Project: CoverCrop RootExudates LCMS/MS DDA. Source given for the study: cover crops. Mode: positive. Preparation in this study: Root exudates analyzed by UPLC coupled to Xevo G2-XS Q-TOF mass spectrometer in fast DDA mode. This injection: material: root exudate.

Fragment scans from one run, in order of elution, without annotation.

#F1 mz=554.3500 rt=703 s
108.079:37 162.074:33 190.185:48 235.148:41 268.298:58 289.009:44 298.276:33 299.812:31 301.121:52 386.099:67 410.916:42 417.278:42 427.214:66 438.306:34 450.545:39 487.339:36 512.570:58 513.291:100 513.321:41 519.360:41 519.546:64 523.382:42

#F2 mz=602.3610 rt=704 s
120.970:14 144.047:11 164.008:100 358.196:11 433.233:14 439.376:75 439.400:76 440.380:12 440.399:12 461.347:18 461.364:84 461.379:30 462.355:28 496.332:11 557.252:14 559.316:17 559.331:34 559.347:26 560.322:13 560.347:10 561.392:13 564.395:10

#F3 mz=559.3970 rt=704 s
175.119:10 179.070:8 240.235:9 262.112:6 264.007:9 266.047:7 269.868:7 330.059:6 342.789:6 369.726:6 373.974:7 425.244:6 429.319:6 439.385:7 455.905:8 462.117:8 473.281:8 477.428:8 495.429:8 519.263:6 519.309:100 522.355:6

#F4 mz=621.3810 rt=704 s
81.070:54 203.185:65 205.113:57 209.160:65 247.988:68 285.116:59 290.109:81 307.078:59 345.244:68 366.166:54 374.135:70 375.278:57 438.195:59 454.333:59 471.689:95 489.264:57 503.264:100 503.364:68 509.197:68 553.327:62 575.584:57 579.407:70

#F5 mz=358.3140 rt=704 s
116.049:31 116.055:60 131.082:34 147.031:35 148.112:31 162.042:34 187.059:34 189.052:31 190.160:32 201.179:56 215.086:37 220.118:100 234.232:40 235.847:32 258.210:74 262.170:45 287.175:56 289.110:37 317.202:32 330.188:32 336.787:31 358.314:39

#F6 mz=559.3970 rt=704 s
85.010:4 94.068:4 127.119:3 138.095:4 171.149:6 232.129:4 240.970:3 286.092:7 308.235:5 317.206:4 325.100:4 341.041:4 378.353:4 419.328:10 489.320:5 500.331:4 519.303:100 520.298:7 520.314:4 540.169:6 549.486:5 552.265:4

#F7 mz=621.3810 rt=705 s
81.069:7 187.114:5 228.115:5 254.059:4 259.157:4 319.134:6 358.206:4 396.133:3 402.262:4 406.028:3 427.219:4 448.244:4 466.276:5 523.353:4 578.237:5 580.405:5 581.252:4 583.401:8 594.486:9 604.296:6 605.372:4 621.383:100

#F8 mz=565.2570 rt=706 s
97.102:23 97.132:19 98.105:22 123.119:39 125.094:21 125.105:43 135.970:21 151.148:39 182.970:64 251.957:21 253.012:100 253.189:18 284.293:18 302.236:20 321.153:18 401.275:19 442.814:33 475.380:18 490.551:26 519.291:22 520.321:22 525.319:18

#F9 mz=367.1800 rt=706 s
67.056:44 121.062:44 123.114:39 164.163:100 180.866:58 191.020:41 191.152:63 193.077:47 208.107:41 219.184:37 225.074:92 226.869:37 237.082:42 239.185:56 240.101:42 257.216:36 269.155:51 278.249:36 327.083:49 327.246:69 327.343:39 351.209:71

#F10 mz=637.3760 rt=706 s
258.133:7 281.141:7 306.884:8 307.199:6 361.223:6 385.384:8 427.291:8 452.138:7 463.316:19 464.312:6 483.372:10 505.369:7 553.368:7 555.487:13 563.376:11 571.294:6 577.270:9 582.177:8 596.956:7 610.554:9 620.411:6 637.377:100

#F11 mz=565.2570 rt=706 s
67.051:38 95.090:70 97.098:40 97.105:86 107.086:46 125.094:39 137.065:26 140.078:31 156.957:47 168.955:32 182.973:49 253.007:100 337.320:52 396.246:29 401.257:58 441.805:41 441.816:81 442.793:34 468.452:27 479.307:34 482.813:26 519.068:43

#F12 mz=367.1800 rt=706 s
121.025:17 150.100:19 164.087:48 166.035:21 215.120:23 216.141:33 237.112:60 261.153:39 265.104:19 265.114:24 266.112:31 269.095:21 286.117:22 293.143:21 294.133:19 307.157:23 324.269:19 327.268:29 335.188:58 350.187:36 350.208:100 352.095:20

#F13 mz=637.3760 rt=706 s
99.074:3 120.971:3 158.116:4 233.913:3 270.804:4 341.207:14 347.019:10 352.186:5 382.146:5 395.977:7 416.757:4 428.363:5 435.320:5 442.332:3 453.159:5 463.303:4 463.318:4 464.283:4 560.440:6 566.854:9 597.414:4 637.383:100

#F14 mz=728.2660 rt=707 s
120.966:12 164.010:100 183.104:5 275.163:5 335.179:6 364.054:4 398.133:5 458.316:4 461.904:4 468.309:11 480.258:6 565.273:17 566.283:4 587.259:60 587.280:17 588.276:8 605.274:6 685.237:61 686.244:38 695.933:4 711.464:5 728.276:68

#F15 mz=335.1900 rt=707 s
95.093:17 100.071:15 105.065:18 128.063:18 161.128:16 167.993:15 174.026:15 179.066:15 185.121:29 193.084:18 223.092:18 224.112:15 235.135:100 236.169:15 250.142:27 261.234:15 265.102:15 266.161:18 278.225:23 317.218:18 318.229:35 321.233:27

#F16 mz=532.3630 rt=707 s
89.066:91 95.085:34 99.087:29 123.070:30 179.144:33 203.060:27 228.139:27 250.173:100 250.184:76 319.038:33 321.232:27 387.303:26 389.137:30 390.339:27 413.147:27 465.292:31 474.332:38 485.350:26 488.090:46 491.299:26 491.360:27 492.297:27

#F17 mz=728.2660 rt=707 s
120.971:19 133.087:5 164.008:83 164.017:39 397.997:6 429.849:8 437.362:14 563.160:7 587.260:56 587.281:8 588.242:6 588.262:18 605.247:9 612.467:6 627.357:6 666.923:15 685.246:64 686.216:16 686.239:18 686.265:8 687.249:6 728.275:100

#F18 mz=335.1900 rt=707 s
71.977:43 79.048:43 81.070:68 89.067:75 103.988:48 128.968:59 131.091:52 137.062:57 142.055:50 158.095:45 159.054:48 159.128:100 164.049:52 198.083:45 233.083:45 306.193:43 307.155:50 317.230:57 317.318:45 318.139:57 318.211:50 318.219:95

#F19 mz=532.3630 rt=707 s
59.057:100 100.084:38 107.049:35 115.075:37 117.073:41 117.093:82 181.089:50 192.029:37 250.170:62 250.180:44 251.180:57 259.151:49 272.199:49 289.275:40 327.235:60 375.003:49 458.414:40 463.753:49 486.446:37 491.339:34 514.364:35 532.364:74

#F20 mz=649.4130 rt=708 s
95.047:47 117.097:49 232.168:49 301.078:45 327.110:61 335.031:78 391.210:43 411.210:51 432.195:41 436.825:61 449.385:49 457.336:43 462.748:47 478.359:49 530.586:49 553.389:47 554.407:100 605.117:41 609.356:41 610.662:78 613.386:51 631.594:41

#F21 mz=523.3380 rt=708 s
71.087:9 210.087:11 210.144:11 211.092:100 213.750:14 240.265:13 258.293:15 267.124:12 275.226:11 278.289:8 314.912:17 396.236:9 409.167:9 411.840:12 427.319:20 441.790:13 441.810:13 454.942:17 465.764:10 481.273:9 483.294:10 483.346:35

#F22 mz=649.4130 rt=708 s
59.902:5 118.976:5 164.021:11 191.137:8 219.102:5 260.956:5 261.126:5 291.120:5 310.864:5 367.200:5 369.229:6 378.277:10 407.252:6 467.227:4 497.173:4 515.968:22 531.340:4 552.161:5 553.292:4 579.096:5 580.408:14 649.418:100

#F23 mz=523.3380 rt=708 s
91.059:16 138.068:15 172.117:25 174.114:18 177.013:14 211.094:100 240.119:12 268.139:23 268.188:14 301.141:19 309.000:12 311.291:20 311.307:12 313.279:21 327.230:12 387.048:17 411.218:14 423.161:15 441.194:13 473.352:12 477.203:11 484.360:12

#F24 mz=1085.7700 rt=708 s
145.121:3 569.536:3 570.254:3 605.169:3 634.007:4 643.321:3 687.221:3 694.566:3 852.742:4 895.454:3 936.156:10 957.686:3 1003.699:3 1024.954:3 1061.807:5 1065.657:3 1085.782:100

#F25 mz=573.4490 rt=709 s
145.122:5 193.140:5 236.136:100 237.143:10 238.146:9 284.973:6 330.987:6 513.429:6 513.443:7 514.450:7 533.302:7

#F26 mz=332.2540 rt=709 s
91.059:36 135.123:38 136.080:34 161.043:46 162.102:51 164.150:64 166.951:46 175.057:77 176.062:72 187.154:39 190.077:72 262.218:48 274.161:44 276.222:38 282.243:100 290.199:46 304.195:48 304.295:62 304.773:43 305.194:49 310.255:49 314.188:38

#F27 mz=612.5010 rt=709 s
109.107:2 123.118:2 296.264:3 299.233:2 299.255:9 299.269:3 299.830:2 300.265:6 327.242:3 327.256:7 370.294:10 374.321:2 388.296:2 388.315:6 523.470:100 524.338:2 524.481:23 554.331:2 594.509:11 594.529:5 595.501:3 595.525:4

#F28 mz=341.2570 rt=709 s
77.012:23 105.036:12 107.085:12 109.107:11 119.088:19 145.061:10 151.156:22 161.015:11 164.088:13 188.144:10 189.130:11 189.150:23 218.159:27 257.096:13 259.191:14 263.140:10 263.165:12 299.278:22 301.076:100 301.166:10 309.100:13 335.795:11

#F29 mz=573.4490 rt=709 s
143.055:5 193.131:14 236.139:100 237.140:7 238.144:10 415.333:5 421.187:9 513.423:4 514.440:10

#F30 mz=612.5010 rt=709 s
81.072:2 82.080:2 95.087:2 99.127:2 109.102:2 123.126:2 133.086:3 207.208:2 299.253:6 299.266:2 303.240:2 327.255:10 355.084:2 370.283:3 370.301:11 523.471:100 523.556:4 524.475:38 578.360:2 594.507:8 594.520:3 595.902:2
